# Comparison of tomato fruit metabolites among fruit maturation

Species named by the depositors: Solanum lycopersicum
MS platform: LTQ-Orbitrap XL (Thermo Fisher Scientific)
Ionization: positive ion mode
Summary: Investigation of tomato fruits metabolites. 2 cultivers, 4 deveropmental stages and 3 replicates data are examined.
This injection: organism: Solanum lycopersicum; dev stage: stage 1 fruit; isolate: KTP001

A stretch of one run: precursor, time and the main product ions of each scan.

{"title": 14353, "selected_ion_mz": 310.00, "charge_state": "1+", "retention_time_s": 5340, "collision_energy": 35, "mzs": [309.94,281.90,267.90,247.05,245.96,245.19,243.93,203.95,201.88], "intensities": [74.5,100.0,46.7,4.9,36.4,5.7,18.4,9.9,5.9]}

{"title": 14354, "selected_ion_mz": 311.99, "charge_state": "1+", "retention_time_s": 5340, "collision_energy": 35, "mzs": [311.95,294.03,283.90,269.80,247.99,246.99,245.97,205.89,203.89], "intensities": [70.4,8.9,100.0,42.0,19.4,6.6,41.4,4.5,9.9]}

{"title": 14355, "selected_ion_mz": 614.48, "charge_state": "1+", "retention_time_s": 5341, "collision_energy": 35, "mzs": [597.08,449.13,415.23], "intensities": [21.4,8.2,100.0]}

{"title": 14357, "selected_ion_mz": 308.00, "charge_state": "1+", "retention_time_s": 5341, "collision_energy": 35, "mzs": [307.92,290.16,279.92,265.96,245.03,243.97,208.97,201.87,174.90], "intensities": [74.5,5.3,100.0,44.9,9.0,56.9,4.8,17.6,4.0]}

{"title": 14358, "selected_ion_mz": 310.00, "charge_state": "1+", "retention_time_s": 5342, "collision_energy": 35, "mzs": [309.90,281.89,267.88,246.88,245.86,243.94,203.94,201.90], "intensities": [75.3,100.0,44.3,4.1,43.1,18.9,8.9,5.9]}

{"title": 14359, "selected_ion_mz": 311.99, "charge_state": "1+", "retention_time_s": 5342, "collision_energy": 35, "mzs": [311.96,294.10,283.92,269.85,247.99,247.06,245.96,209.73,205.97,203.95], "intensities": [65.2,5.7,100.0,41.2,19.9,5.5,44.6,5.4,4.9,9.0]}

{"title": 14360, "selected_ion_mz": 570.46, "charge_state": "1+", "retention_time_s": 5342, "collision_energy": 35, "mzs": [553.18,371.10], "intensities": [23.3,100.0]}

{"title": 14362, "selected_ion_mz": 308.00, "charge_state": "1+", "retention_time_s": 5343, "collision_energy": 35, "mzs": [307.88,290.18,279.89,265.85,245.06,243.95,208.90,201.86,174.92], "intensities": [75.0,5.6,100.0,46.7,8.8,61.0,6.4,14.7,4.1]}

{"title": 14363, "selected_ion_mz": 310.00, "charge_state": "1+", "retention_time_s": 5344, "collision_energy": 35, "mzs": [309.90,281.94,267.87,246.94,245.96,243.98,203.85,201.92], "intensities": [77.3,100.0,46.0,5.8,42.3,17.4,12.3,4.5]}

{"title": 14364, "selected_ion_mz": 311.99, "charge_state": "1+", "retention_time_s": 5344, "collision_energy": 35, "mzs": [311.98,294.05,283.89,269.88,247.99,246.83,245.96,205.87,203.79], "intensities": [65.0,6.1,100.0,42.3,14.5,6.4,38.0,5.4,10.3]}

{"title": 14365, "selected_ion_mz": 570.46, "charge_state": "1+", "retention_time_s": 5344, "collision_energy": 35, "mzs": [553.02,541.27,371.10], "intensities": [32.6,4.2,100.0]}

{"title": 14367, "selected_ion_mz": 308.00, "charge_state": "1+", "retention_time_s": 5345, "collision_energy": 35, "mzs": [307.92,290.06,279.88,265.93,244.98,243.90,209.00,207.97,201.89], "intensities": [73.7,5.2,100.0,43.3,7.9,62.2,6.6,5.4,15.3]}

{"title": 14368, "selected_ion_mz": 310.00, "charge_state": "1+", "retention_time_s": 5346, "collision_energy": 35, "mzs": [309.91,281.92,267.83,247.09,245.92,243.98,203.90,201.89], "intensities": [73.6,100.0,47.4,4.2,43.4,17.8,11.5,4.9]}

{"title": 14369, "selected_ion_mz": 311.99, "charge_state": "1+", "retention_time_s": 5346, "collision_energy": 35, "mzs": [311.91,295.12,294.09,283.93,269.87,247.94,247.01,245.93,205.83,203.87], "intensities": [57.8,4.9,14.4,100.0,41.6,17.3,4.4,36.7,8.7,11.7]}

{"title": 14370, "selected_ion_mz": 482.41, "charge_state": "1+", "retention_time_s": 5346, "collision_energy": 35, "mzs": [464.97,283.10], "intensities": [100.0,67.2]}

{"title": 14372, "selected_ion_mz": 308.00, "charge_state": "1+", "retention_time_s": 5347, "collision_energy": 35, "mzs": [307.92,290.16,279.92,265.85,244.98,243.93,209.04,207.99,201.85], "intensities": [71.3,4.6,100.0,39.2,7.8,56.0,5.3,4.3,14.6]}

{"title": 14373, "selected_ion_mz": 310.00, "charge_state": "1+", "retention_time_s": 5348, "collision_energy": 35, "mzs": [309.91,281.91,267.89,246.02,243.91,203.88,202.01], "intensities": [73.4,100.0,43.1,38.7,20.6,10.9,4.4]}

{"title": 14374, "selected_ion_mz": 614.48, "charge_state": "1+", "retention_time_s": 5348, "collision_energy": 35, "mzs": [597.24,596.60,449.11,448.12,415.11], "intensities": [13.8,5.2,6.8,4.6,100.0]}

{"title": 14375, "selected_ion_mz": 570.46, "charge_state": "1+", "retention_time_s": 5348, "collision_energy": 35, "mzs": [552.96,541.25,371.14], "intensities": [30.0,4.6,100.0]}

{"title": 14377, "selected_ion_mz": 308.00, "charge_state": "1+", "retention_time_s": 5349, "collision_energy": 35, "mzs": [307.91,290.16,279.91,265.84,244.93,243.97,208.98,201.91], "intensities": [72.2,5.3,100.0,45.9,8.7,56.5,4.3,14.0]}

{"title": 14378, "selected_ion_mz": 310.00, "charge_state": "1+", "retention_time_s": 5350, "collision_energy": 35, "mzs": [309.92,281.91,267.95,247.03,245.95,243.99,209.06,203.82,201.87], "intensities": [79.6,100.0,47.8,4.6,40.6,21.2,4.4,11.8,5.4]}

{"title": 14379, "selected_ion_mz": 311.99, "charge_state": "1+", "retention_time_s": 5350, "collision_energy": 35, "mzs": [311.88,294.05,283.86,269.86,247.92,246.93,245.95,211.00,206.02,203.87], "intensities": [59.1,9.7,100.0,36.7,19.8,7.5,36.8,4.4,4.1,8.1]}

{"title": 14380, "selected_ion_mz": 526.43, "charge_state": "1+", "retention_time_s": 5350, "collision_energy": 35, "mzs": [508.93,327.12], "intensities": [58.3,100.0]}

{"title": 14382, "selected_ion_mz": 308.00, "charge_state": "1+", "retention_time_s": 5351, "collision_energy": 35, "mzs": [307.94,290.08,279.94,265.96,245.05,243.99,208.98,208.01,201.85], "intensities": [70.9,6.0,100.0,41.0,7.4,57.3,4.4,5.2,14.3]}

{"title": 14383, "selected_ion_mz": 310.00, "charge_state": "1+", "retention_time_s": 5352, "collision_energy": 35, "mzs": [309.98,281.99,267.86,247.04,245.97,245.21,243.95,203.89,201.87], "intensities": [66.5,100.0,45.0,4.2,35.5,5.0,22.5,10.8,6.2]}

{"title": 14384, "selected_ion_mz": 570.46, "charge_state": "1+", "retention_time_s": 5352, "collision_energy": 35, "mzs": [553.05,541.44,371.13], "intensities": [30.7,5.3,100.0]}

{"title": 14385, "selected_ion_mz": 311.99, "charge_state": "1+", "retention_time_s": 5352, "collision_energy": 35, "mzs": [311.91,294.09,283.87,269.93,247.97,247.12,245.92,210.97,205.84,203.93], "intensities": [61.9,5.3,100.0,41.2,21.3,8.5,35.0,4.2,7.2,8.7]}

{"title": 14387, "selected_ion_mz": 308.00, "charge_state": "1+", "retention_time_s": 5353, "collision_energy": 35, "mzs": [307.91,290.07,279.86,265.88,244.97,243.93,209.00,201.94], "intensities": [79.9,6.2,100.0,45.2,9.6,61.4,4.0,15.3]}

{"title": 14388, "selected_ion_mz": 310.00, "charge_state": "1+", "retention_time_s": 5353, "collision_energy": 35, "mzs": [309.90,281.92,267.89,247.06,245.97,243.94,203.84,201.94], "intensities": [74.1,100.0,43.4,5.5,42.0,21.8,11.7,5.3]}

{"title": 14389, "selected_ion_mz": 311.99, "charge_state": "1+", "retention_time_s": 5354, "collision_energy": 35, "mzs": [312.00,294.07,283.87,269.88,247.90,246.97,245.89,205.93,203.86], "intensities": [59.7,6.0,100.0,40.6,23.0,5.1,29.5,5.9,8.8]}

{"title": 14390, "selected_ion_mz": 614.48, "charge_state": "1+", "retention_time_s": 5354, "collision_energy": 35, "mzs": [597.06,449.19,415.13], "intensities": [23.2,8.9,100.0]}

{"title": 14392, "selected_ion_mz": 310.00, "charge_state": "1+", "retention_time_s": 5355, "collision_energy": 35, "mzs": [309.90,281.88,267.88,247.05,245.92,243.97,203.92,201.99], "intensities": [68.8,100.0,43.5,5.4,37.4,18.1,10.2,5.1]}

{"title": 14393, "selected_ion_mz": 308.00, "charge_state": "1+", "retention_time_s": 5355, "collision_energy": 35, "mzs": [307.87,290.11,279.91,265.85,245.00,243.95,209.08,208.02,201.90], "intensities": [82.0,7.0,100.0,44.9,9.9,64.1,5.3,4.9,15.4]}

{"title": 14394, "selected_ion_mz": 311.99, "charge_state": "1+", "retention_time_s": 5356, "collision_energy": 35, "mzs": [311.93,294.01,283.97,269.79,248.93,247.96,246.89,245.93,205.94,203.95], "intensities": [56.7,6.6,100.0,47.4,4.3,20.7,7.3,43.3,7.8,9.6]}

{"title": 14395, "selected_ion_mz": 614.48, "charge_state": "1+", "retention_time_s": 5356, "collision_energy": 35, "mzs": [597.21,449.16,448.36,415.20], "intensities": [14.5,6.9,4.4,100.0]}

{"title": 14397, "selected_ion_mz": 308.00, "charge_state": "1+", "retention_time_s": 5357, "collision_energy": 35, "mzs": [307.93,290.04,279.90,265.84,245.09,243.93,208.97,208.12,201.87], "intensities": [68.2,7.0,100.0,42.8,6.7,62.5,4.1,5.3,15.0]}

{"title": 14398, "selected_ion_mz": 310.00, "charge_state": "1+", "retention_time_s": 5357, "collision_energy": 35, "mzs": [309.90,281.87,267.81,247.02,245.88,243.98,203.85,202.00], "intensities": [74.5,100.0,43.2,4.6,43.6,18.2,9.2,5.3]}

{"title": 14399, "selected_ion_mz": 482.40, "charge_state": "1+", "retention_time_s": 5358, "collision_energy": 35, "mzs": [464.96,283.10], "intensities": [100.0,77.0]}

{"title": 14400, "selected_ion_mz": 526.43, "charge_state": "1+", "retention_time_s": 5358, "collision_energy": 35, "mzs": [509.01,327.15], "intensities": [51.8,100.0]}

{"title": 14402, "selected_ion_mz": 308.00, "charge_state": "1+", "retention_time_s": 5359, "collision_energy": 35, "mzs": [307.90,290.14,279.91,265.89,244.99,243.96,208.04,201.89], "intensities": [73.4,4.7,100.0,42.4,6.3,56.3,5.0,14.4]}
